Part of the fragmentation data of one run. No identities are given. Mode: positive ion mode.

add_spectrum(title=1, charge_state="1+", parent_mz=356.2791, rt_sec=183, peakList={
    118.0776: 15,
    159.0805: 3,
    159.1164: 3,
    160.1252: 3,
    161.0958: 100,
    162.0993: 4,
    175.1120: 4,
    176.1193: 31,
    177.0907: 38,
    177.1228: 2,
    249.1842: 86,
    249.2085: 3,
    250.1887: 9,
    309.9584: 2
})

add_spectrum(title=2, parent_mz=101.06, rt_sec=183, peakList={
    55.0545: 84,
    56.9650: 100,
    58.0651: 12,
    59.0493: 38,
    61.0074: 40,
    70.0125: 39,
    74.0598: 11,
    74.0962: 21,
    79.0177: 16,
    79.9965: 11,
    83.0490: 80,
    83.0853: 22,
    89.0018: 11,
    101.0597: 48
})

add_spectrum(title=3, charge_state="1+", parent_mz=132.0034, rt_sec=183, peakList={
    72.9370: 100,
    73.0648: 12,
    75.0259: 22,
    78.9988: 15,
    79.9965: 6,
    87.0437: 10,
    88.0041: 16,
    89.0019: 8,
    90.9475: 7,
    91.0541: 5,
    105.0698: 8,
    113.9635: 73,
    115.9638: 33,
    117.9593: 16
})

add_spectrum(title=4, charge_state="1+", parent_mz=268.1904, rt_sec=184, peakList={
    71.0574: 5,
    98.9840: 25,
    138.0848: 7,
    161.0963: 7,
    177.0905: 66,
    195.1013: 100,
    196.1050: 8,
    216.9165: 6,
    238.7735: 5,
    245.0943: 6
})

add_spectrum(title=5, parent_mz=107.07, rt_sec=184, peakList={
    56.9648: 16,
    67.0120: 8,
    72.9367: 8,
    77.0381: 10,
    79.0541: 71,
    89.0593: 9,
    91.0543: 100,
    93.0569: 8,
    105.0695: 40
})

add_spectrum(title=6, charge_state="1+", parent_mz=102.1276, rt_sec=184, peakList={
    55.0543: 5,
    56.9650: 35,
    58.0651: 6,
    59.0492: 2,
    60.0444: 5,
    60.9577: 2,
    61.0074: 15,
    70.0125: 16,
    74.0599: 6,
    74.0963: 14,
    79.0179: 7,
    83.0490: 4,
    84.9595: 15,
    102.1276: 100
})

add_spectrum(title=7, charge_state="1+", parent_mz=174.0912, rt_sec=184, peakList={
    67.0543: 14,
    83.0490: 30,
    94.9654: 46,
    95.0854: 15,
    109.1012: 31,
    111.0436: 12,
    113.9403: 31,
    113.9635: 14,
    114.9405: 15,
    126.9558: 38,
    129.0181: 13,
    130.9666: 14,
    132.0035: 61,
    174.0918: 100
})

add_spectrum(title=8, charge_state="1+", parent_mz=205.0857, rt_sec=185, peakList={
    55.9346: 20,
    57.0701: 13,
    73.9449: 20,
    96.9608: 31,
    105.9347: 21,
    113.9639: 14,
    117.9346: 19,
    128.9506: 38,
    135.9452: 22,
    145.9296: 73,
    146.0602: 19,
    149.0232: 100,
    163.9400: 76,
    188.0705: 19
})

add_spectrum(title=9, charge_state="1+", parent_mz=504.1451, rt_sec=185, peakList={
    56.9909: 5,
    80.0926: 8,
    84.0441: 76,
    102.0547: 32,
    130.0496: 100,
    148.0604: 17,
    168.0654: 35,
    214.0701: 15
})

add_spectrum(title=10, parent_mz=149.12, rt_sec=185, peakList={
    59.0494: 51,
    72.9369: 5,
    73.0648: 100,
    84.9597: 7,
    89.9399: 17,
    93.0333: 5,
    104.0086: 15,
    105.0333: 10,
    112.9557: 5,
    113.9635: 5,
    121.0285: 40,
    122.0192: 12,
    130.9664: 33,
    132.0036: 34
})

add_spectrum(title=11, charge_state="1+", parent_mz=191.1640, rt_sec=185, peakList={
    57.0702: 17,
    59.0494: 100,
    105.9545: 8,
    105.9628: 58,
    108.9042: 9,
    113.9404: 5,
    125.9642: 8,
    126.9721: 7,
    137.9645: 4,
    149.0236: 4,
    149.9311: 4,
    149.9520: 21,
    154.9673: 9,
    174.0552: 9
})

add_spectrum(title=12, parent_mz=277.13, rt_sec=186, peakList={
    105.0181: 4,
    111.0074: 4,
    115.0389: 28,
    129.0181: 24,
    133.0495: 6,
    139.0024: 3,
    157.0494: 100,
    158.0531: 5,
    195.9123: 5,
    213.9225: 6
})

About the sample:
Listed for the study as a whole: Bacteria, Fungi
MS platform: Q Exactive Plus
Extract: ethanol swab extract
Material: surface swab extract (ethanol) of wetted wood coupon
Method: reverse phase LC-MS/MS, Q Exactive Plus
Title: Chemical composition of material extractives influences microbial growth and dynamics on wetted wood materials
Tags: metabolomics, built environment, wood
Repository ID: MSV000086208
